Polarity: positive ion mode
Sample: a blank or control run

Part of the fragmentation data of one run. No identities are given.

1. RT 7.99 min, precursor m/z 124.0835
124.086/1.00;107.060/0.03;83.061/0.03

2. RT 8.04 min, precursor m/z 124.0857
124.087/1.00;102.929/0.03

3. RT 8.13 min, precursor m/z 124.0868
124.087/1.00;81.033/0.07

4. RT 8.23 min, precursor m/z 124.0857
124.086/1.00;108.067/0.03;83.060/0.03

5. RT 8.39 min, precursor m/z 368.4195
366.387/0.56;352.200/0.76;277.026/0.47;253.100/0.56;238.112/0.59;200.098/0.59;169.090/0.53;157.082/1.00;139.156/0.50;138.993/0.56;130.099/0.71;118.095/0.82

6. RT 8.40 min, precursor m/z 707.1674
707.167/1.00;703.463/0.04;613.419/0.03;551.282/0.03;448.120/0.06;447.117/0.04;374.108/0.03;373.101/0.05;372.094/0.06;371.101/0.04;357.080/0.04;356.067/0.03;342.758/0.03;299.083/0.03;215.148/0.04;192.077/0.03;140.046/0.03;103.101/0.04

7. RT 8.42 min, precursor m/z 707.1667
707.167/1.00;705.608/0.04;705.426/0.04;606.525/0.03;446.120/0.03;445.121/0.06;358.063/0.03;357.063/0.05;323.892/0.03;301.070/0.03;300.062/0.05;299.055/0.03;273.178/0.03;268.002/0.04;226.042/0.05;225.040/0.04;223.060/0.05;158.984/0.03

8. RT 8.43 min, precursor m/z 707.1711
707.170/1.00;704.546/0.07;693.505/0.04;687.475/0.06;546.637/0.04;454.419/0.04;448.100/0.04;447.102/0.06;397.263/0.05;373.120/0.07;358.062/0.04;286.006/0.06;225.064/0.04;224.058/0.05;170.059/0.04;117.091/0.09;91.062/0.05;82.939/0.04

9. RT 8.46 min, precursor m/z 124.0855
124.087/1.00;96.062/0.01;83.061/0.01

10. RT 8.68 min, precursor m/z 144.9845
131.959/0.20;130.079/0.07;123.968/0.13;121.966/1.00;88.072/0.05

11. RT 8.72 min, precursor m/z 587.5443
587.546/1.00;586.033/0.24;585.473/0.14;585.035/0.09;558.002/0.13;554.572/0.09;530.178/0.11;371.279/0.08;218.094/0.08;218.048/0.09;206.903/0.09;190.904/0.17;179.069/0.09;177.112/0.09;173.086/0.08;123.083/0.15;123.039/0.09;110.062/0.11

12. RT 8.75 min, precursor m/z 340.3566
340.359/1.00;338.341/0.39;321.317/0.12;307.195/0.04;304.308/0.04;255.251/0.06;241.236/0.04;217.162/0.03;177.164/0.03;168.144/0.03;164.159/0.04;153.093/0.07;125.135/0.04;114.053/0.04;111.108/0.05;111.078/0.04;97.098/0.09;86.062/0.04
